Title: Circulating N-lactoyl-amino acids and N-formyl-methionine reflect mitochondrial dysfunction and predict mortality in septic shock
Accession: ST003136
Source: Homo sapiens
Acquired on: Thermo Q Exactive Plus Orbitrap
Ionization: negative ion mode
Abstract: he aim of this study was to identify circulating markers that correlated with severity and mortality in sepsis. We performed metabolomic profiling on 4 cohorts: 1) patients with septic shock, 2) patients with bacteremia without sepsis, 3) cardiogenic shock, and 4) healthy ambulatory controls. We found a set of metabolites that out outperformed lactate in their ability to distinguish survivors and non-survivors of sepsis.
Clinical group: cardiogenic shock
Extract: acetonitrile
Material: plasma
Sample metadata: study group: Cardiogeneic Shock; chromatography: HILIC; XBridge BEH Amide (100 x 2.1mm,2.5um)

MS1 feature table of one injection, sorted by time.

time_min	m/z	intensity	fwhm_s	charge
1.51	154.087	1.1e5	6	-
1.51	493.390	1.1e5	9	-
1.51	388.097	9.1e4	5	-
1.51	187.055	9.0e4	5	-
1.51	196.025	6.9e4	5	-
1.51	279.124	6.1e4	11	-
1.53	738.508	8.0e5	5	1
1.53	445.332	6.4e5	8	1
1.53	748.528	5.5e5	6	1
1.53	435.202	5.4e5	6	1
1.53	722.513	5.2e5	5	-
1.53	750.544	5.1e5	5	1
1.53	764.522	4.8e5	5	1
1.53	191.108	3.0e5	9	-
1.53	150.056	2.8e5	8	-
1.53	147.118	2.3e5	7	-
1.53	517.390	2.2e5	7	1
1.53	774.544	2.0e5	5	-
1.53	814.560	2.0e5	5	-
1.53	257.213	1.3e5	9	-
1.53	443.317	1.3e5	7	-
1.53	227.165	1.3e5	11	-
1.53	152.986	1.2e5	7	-
1.53	491.374	1.2e5	8	-
1.53	545.421	1.1e5	5	-
1.53	229.181	1.0e5	11	-
1.53	433.333	7.9e4	6	-
1.53	90.845	7.7e4	5	-
1.53	285.124	7.5e4	7	-
1.53	207.103	7.3e4	9	-
1.53	375.181	6.9e4	9	-
1.53	417.301	6.8e4	6	-
1.53	565.447	5.6e4	5	-
1.53	165.067	5.2e4	6	-
1.55	429.301	8.1e5	6	1
1.55	284.223	6.4e5	5	-
1.55	799.561	6.1e5	9	1
1.55	162.056	5.8e5	6	-
1.55	135.056	4.3e5	12	-
1.55	342.265	2.6e5	4	-
1.55	217.037	1.8e5	6	-
1.55	425.255	1.4e5	6	-
1.55	386.172	1.0e5	8	-
1.55	171.012	9.6e4	5	-
1.55	419.317	9.4e4	6	-
1.55	830.591	7.7e4	9	-
1.55	115.004	4.4e4	7	-
1.57	180.103	4.7e5	6	-
1.57	445.190	3.8e5	7	1
1.57	195.033	2.6e5	7	-
1.57	742.539	1.9e5	5	-
1.57	280.613	1.6e5	7	-
1.57	217.144	1.5e5	7	-
1.57	790.562	1.4e5	7	-
1.57	465.359	9.7e4	8	-
1.57	467.374	9.5e4	7	-
1.57	79.957	8.5e4	9	-
1.57	255.197	7.7e4	8	-
1.57	195.103	5.8e4	6	-
1.57	828.599	5.5e4	12	-
1.59	148.040	7.7e5	5	-
1.59	121.102	6.9e5	6	-
1.59	159.067	5.7e5	5	-
1.59	315.254	4.4e5	5	1
1.59	194.046	4.3e5	5	-
1.59	199.098	3.2e5	6	-
1.59	801.576	2.6e5	11	1
1.59	387.185	2.4e5	7	-
1.59	313.239	2.3e5	7	-
1.59	327.218	1.7e5	5	-
1.59	108.022	1.5e5	5	-
1.59	455.247	1.4e5	5	-
1.59	244.200	1.4e5	11	-
1.59	247.073	1.2e5	7	-
1.59	463.343	1.1e5	9	-
1.59	203.997	1.1e5	6	-
1.59	792.576	8.0e4	11	-
1.59	183.066	7.1e4	7	-
1.59	461.328	6.6e4	8	-
1.59	123.045	4.3e4	7	-
1.61	201.150	8.1e5	5	-
1.61	431.211	8.0e5	5	1
1.61	759.566	7.7e5	6	1
1.61	253.145	6.0e5	5	-
1.61	163.076	5.6e5	9	1
1.61	537.416	5.3e5	6	1
1.61	155.071	4.9e5	6	-
1.61	173.118	4.7e5	8	-
1.61	247.083	4.6e5	8	2
1.61	293.140	4.5e5	6	-
1.61	183.103	4.5e5	5	-
1.61	431.317	4.4e5	13	-
1.61	98.025	4.3e5	9	-
1.61	689.252	4.1e5	5	1
1.61	507.273	3.9e5	4	-
1.61	84.951	3.7e5	7	-
1.61	233.067	3.3e5	6	-
1.61	255.080	3.3e5	4	-
1.61	199.134	2.8e5	5	-
1.61	857.518	2.6e5	4	-
1.61	574.886	2.5e5	5	-
1.61	209.118	2.5e5	6	-
1.61	287.223	2.3e5	13	-
1.61	211.065	2.3e5	5	-
1.61	562.252	2.1e5	4	-
1.61	128.035	2.1e5	8	-
1.61	411.203	1.8e5	5	-
1.61	311.223	1.7e5	12	-
1.61	484.364	1.7e5	4	-
1.61	535.400	1.7e5	6	-
1.61	181.087	1.6e5	6	-
1.61	278.606	1.4e5	5	-
1.61	283.191	1.4e5	5	-
1.61	861.550	1.3e5	4	-
1.61	443.175	1.2e5	6	-
1.61	787.597	1.2e5	7	-
1.61	461.367	1.1e5	5	-
1.61	285.207	1.1e5	7	-
1.61	267.091	1.1e5	27	-
1.61	251.129	1.0e5	8	-
1.61	265.075	9.2e4	16	-
1.61	179.071	9.2e4	7	-
1.61	254.072	9.0e4	7	-
1.61	496.274	8.7e4	4	-
1.61	325.202	8.2e4	5	-
1.61	308.162	8.0e4	5	-
1.61	333.208	7.5e4	7	-
1.61	435.312	7.1e4	5	-
1.61	197.082	6.8e4	12	-
1.61	134.061	6.8e4	9	-
1.61	507.369	6.0e4	5	-
1.61	303.135	5.5e4	14	-
1.61	883.533	5.5e4	5	-
1.61	439.343	4.6e4	6	-
1.63	761.581	8.3e5	7	1
1.63	519.224	7.7e5	7	1
1.63	733.550	2.9e5	6	1
1.63	439.374	1.5e5	4	-
1.63	189.056	1.5e5	5	-
1.63	389.270	1.2e5	7	-
1.63	270.208	1.2e5	5	-
1.63	744.567	1.1e5	7	-
1.63	261.161	1.1e5	9	-
1.63	329.234	9.8e4	8	-
1.63	138.056	9.1e4	15	-
1.63	363.218	7.7e4	7	-
1.63	92.025	5.8e4	13	-
1.65	423.239	4.6e5	5	-
1.65	85.030	2.0e5	21	-
1.65	263.129	1.5e5	7	-
1.65	505.244	1.4e5	5	-
1.65	305.151	1.1e5	14	-
1.65	222.114	9.9e4	5	-
1.65	139.076	9.8e4	17	-
1.65	562.849	9.4e4	5	-
1.65	258.008	6.1e4	11	-
1.65	437.219	6.0e4	8	-
1.65	259.145	4.1e4	8	-
1.67	211.059	3.1e5	15	-
1.67	626.346	2.0e5	6	-
1.67	493.281	8.8e4	5	-
1.67	178.051	8.5e4	13	-
1.67	281.101	8.1e4	13	-
1.67	130.095	4.2e4	13	-
1.69	565.363	3.4e5	5	-
1.69	585.331	2.5e5	5	-
1.69	604.362	2.4e5	5	-
1.69	481.281	2.1e5	6	-
1.69	213.086	1.2e5	5	-
1.69	297.124	9.7e4	8	-
1.69	336.160	9.6e4	6	-
1.69	253.135	7.9e4	6	-
1.69	585.354	7.3e4	4	-
1.69	584.357	5.8e4	7	-
1.69	487.328	5.2e4	6	-
1.69	843.552	2.8e4	7	-
1.71	563.347	4.2e5	5	1
1.71	568.362	1.3e5	5	-
1.71	381.156	1.2e5	5	1
1.71	510.253	9.8e4	5	-
1.71	600.331	7.3e4	5	-
1.71	597.292	5.6e4	10	-
1.71	650.404	4.3e4	6	-
1.73	524.278	7.8e5	6	1
1.73	561.331	4.2e5	6	1
1.73	480.309	3.7e5	6	1
1.73	556.326	2.8e5	6	-
1.73	526.295	1.6e5	5	-
1.73	540.331	1.5e5	7	-
1.73	449.255	1.4e5	5	-
1.73	581.321	1.3e5	6	-
1.73	370.135	9.8e4	4	-
1.73	110.976	6.0e4	10	-
1.73	128.072	5.5e4	18	-
1.73	648.388	5.0e4	6	-
1.73	122.025	4.6e4	83	-
1.75	328.162	5.5e5	6	2
1.75	557.320	4.7e5	6	1
1.75	624.388	1.9e5	7	1
1.75	540.367	9.5e4	7	-
1.75	530.302	3.9e4	5	-
1.75	137.036	2.9e4	34	-
1.77	478.294	2.6e5	7	1
1.77	552.331	1.9e5	7	1
1.77	512.269	1.3e5	7	-
1.77	262.070	1.1e5	35	-
1.77	161.914	6.5e4	10	-
1.77	129.041	6.2e4	12	-
1.77	162.940	6.1e4	8	-
1.77	440.193	3.9e4	7	-
1.77	128.260	3.1e4	5	-
1.79	129.060	3.8e5	14	-
1.79	426.214	1.6e5	12	-
1.79	129.008	8.1e4	7	-
1.79	129.039	7.6e4	6	-
1.79	214.033	7.3e4	8	-
1.79	101.981	4.0e4	13	-
1.79	127.052	3.5e4	16	-
1.81	129.092	5.6e5	16	-
1.81	476.278	5.2e5	6	1
1.81	129.052	4.1e5	7	-
1.81	153.019	1.4e5	18	-
1.81	516.172	1.0e5	6	-
1.81	129.064	9.0e4	16	-
1.81	191.056	8.2e4	12	-
1.81	180.055	8.1e4	7	-
1.81	871.691	5.6e4	16	-
1.81	398.124	4.1e4	13	-
1.81	789.611	4.0e4	8	-
1.81	169.018	4.0e4	12	-
1.81	461.124	3.9e4	7	-
1.81	123.056	3.8e4	53	-
1.81	166.015	3.8e4	14	-
1.81	112.052	3.6e4	52	-
1.81	154.051	2.9e4	12	-
1.83	263.023	3.5e5	12	1
1.83	885.550	2.3e5	7	1
1.83	452.279	1.7e5	7	1
1.83	760.569	1.3e5	7	-
1.83	235.101	1.1e5	10	-
1.83	202.087	9.1e4	7	-
1.83	129.031	8.7e4	8	-
1.83	169.048	6.0e4	10	-
1.83	282.992	5.8e4	12	-
1.83	269.060	4.5e4	12	-
1.83	177.103	4.5e4	7	-
1.83	119.947	3.3e4	11	-
1.85	117.030	7.7e5	11	-
1.85	394.056	4.5e5	11	1
1.85	221.585	1.5e5	18	-
1.85	453.212	1.1e5	8	-
1.85	562.849	9.3e4	19	-
1.85	733.550	8.4e4	8	1
1.85	222.114	7.2e4	8	-
1.85	175.079	6.5e4	11	-
1.85	857.519	5.7e4	6	-
1.85	111.082	5.4e4	17	-
1.85	526.315	5.4e4	6	-
1.85	451.161	4.7e4	12	-
1.85	216.078	4.5e4	15	-
1.85	223.065	4.0e4	7	-
1.85	283.975	3.6e4	10	-
1.85	496.274	3.3e4	6	-
1.85	172.088	3.3e4	13	-
1.87	519.224	4.8e5	19	1
1.87	134.895	4.1e5	52	-
1.87	274.079	1.3e5	11	-
1.87	228.034	8.8e4	12	-
1.87	223.985	8.0e4	16	-
1.87	268.997	5.9e4	13	-
1.87	85.066	5.5e4	17	-
1.87	97.066	5.3e4	18	-
1.87	446.088	5.2e4	5	-
1.87	177.040	5.2e4	17	-
1.87	449.098	4.5e4	6	-
1.87	427.270	4.3e4	16	-
1.87	439.374	4.2e4	17	-
1.87	115.035	4.1e4	12	-
1.87	147.012	3.7e4	13	-
1.87	80.965	3.4e4	8	-
1.87	600.285	3.3e4	12	-
1.87	110.025	3.3e4	46	-
1.89	211.030	5.7e5	13	1
1.89	157.087	5.2e5	37	1
1.89	133.992	3.3e5	12	-
1.89	331.061	2.9e5	12	1
1.89	367.037	2.6e5	11	1
1.89	212.037	2.2e5	12	-
1.89	171.103	1.8e5	33	-
1.89	213.045	1.6e5	11	-
1.89	179.995	1.6e5	13	-
1.89	199.018	1.5e5	12	-
1.89	149.061	1.5e5	18	-
1.89	136.892	1.3e5	47	-
1.89	184.019	6.8e4	11	-
1.89	133.051	6.8e4	11	-
1.89	213.017	6.5e4	11	-
1.89	164.035	6.3e4	19	-
1.89	164.986	5.0e4	12	-
1.89	135.895	4.8e4	40	-
1.89	257.070	4.4e4	13	-
1.89	136.863	4.4e4	22	-
1.89	99.003	4.1e4	8	-
1.89	330.102	3.7e4	7	-
1.89	126.013	3.2e4	8	-
1.89	115.081	3.1e4	12	-
1.89	537.251	3.0e4	19	-
1.89	158.019	3.0e4	7	-
1.91	156.024	5.8e5	12	-
1.91	249.113	5.1e5	15	1
1.91	108.020	3.1e5	11	-
1.91	222.992	1.9e5	12	-
1.91	153.056	5.4e4	18	-
1.91	265.038	5.4e4	11	-
1.91	328.122	5.2e4	9	-
1.91	195.100	4.7e4	15	-
1.91	150.002	4.3e4	23	-
1.91	361.166	4.1e4	22	-
1.91	285.125	3.8e4	24	-
1.91	205.044	3.7e4	12	-
1.91	262.571	2.8e4	13	-
1.93	481.281	1.1e5	23	-
1.93	325.059	7.4e4	10	-
1.93	83.036	4.9e4	9	-
1.93	182.032	3.8e4	13	-
1.93	125.024	3.0e4	17	-
1.93	329.114	2.8e4	11	-
1.95	254.982	4.7e5	9	-
1.95	314.107	4.1e5	12	1
1.95	160.040	1.1e5	12	-
1.95	197.118	7.2e4	17	-
1.95	337.949	6.0e4	16	-
1.95	168.981	5.5e4	12	-
1.95	143.035	4.7e4	11	-
1.95	487.328	3.6e4	23	-
1.95	188.072	3.2e4	12	-
1.95	123.997	3.2e4	8	-
1.97	197.043	8.5e4	15	-
1.97	136.991	6.2e4	13	-
1.97	307.070	4.6e4	9	-
1.97	186.077	4.5e4	25	-
1.97	120.057	4.1e4	53	-
1.97	154.087	3.3e4	19	-
1.99	252.070	2.3e5	22	1
1.99	161.046	2.2e5	13	-
1.99	335.952	1.4e5	16	-
1.99	473.261	7.4e4	17	-
1.99	197.022	6.4e4	10	-
1.99	123.027	4.8e4	16	-
1.99	145.041	4.2e4	34	-
1.99	361.224	3.2e4	29	-
1.99	189.113	3.1e4	19	-
1.99	167.837	2.9e4	9	-
1.99	294.146	2.8e4	9	-
2.01	127.076	2.9e5	21	1
2.01	179.035	2.7e5	19	1
2.01	221.067	1.9e5	11	-
2.01	561.313	1.0e5	17	-
2.01	517.287	8.9e4	17	-
2.01	371.171	6.1e4	28	-
2.01	429.234	5.6e4	12	-
2.01	451.307	5.0e4	24	-
2.01	365.233	4.2e4	23	-
2.01	171.066	4.2e4	21	-
2.01	163.051	4.0e4	11	-
2.01	155.033	3.9e4	16	-
2.01	301.086	3.8e4	10	-
2.01	278.153	3.8e4	10	-
2.01	285.182	3.6e4	9	-
2.01	169.834	3.1e4	11	-
2.03	78.919	4.9e5	4	-
2.03	293.055	1.0e5	18	-
2.03	649.366	9.2e4	18	1
2.03	271.094	8.7e4	12	-
2.03	115.044	8.2e4	15	-
2.03	233.155	3.8e4	52	-
2.03	227.129	3.7e4	19	-
2.03	116.072	3.5e4	13	-
2.03	225.113	3.4e4	19	-
2.03	347.171	3.3e4	29	-
2.05	166.059	1.8e5	18	-
2.05	433.223	4.1e4	27	-
2.05	209.014	3.9e4	42	-
2.05	171.056	3.6e4	45	-
2.05	887.557	3.4e4	8	-
2.07	391.286	2.2e5	24	1
2.07	125.036	1.6e5	16	-
2.07	447.206	1.1e5	24	-
2.07	605.340	8.4e4	19	1
2.07	689.360	5.3e4	16	-
2.07	645.335	4.5e4	17	-
2.07	141.056	4.0e4	25	-
2.07	601.309	3.9e4	13	-
2.07	562.316	3.2e4	7	-
2.09	173.046	1.4e5	11	-
2.09	147.045	9.3e4	18	-
2.09	207.066	5.0e4	22	-
2.09	293.008	3.6e4	11	-
2.09	138.875	3.4e4	10	-
2.09	158.989	3.1e4	34	-
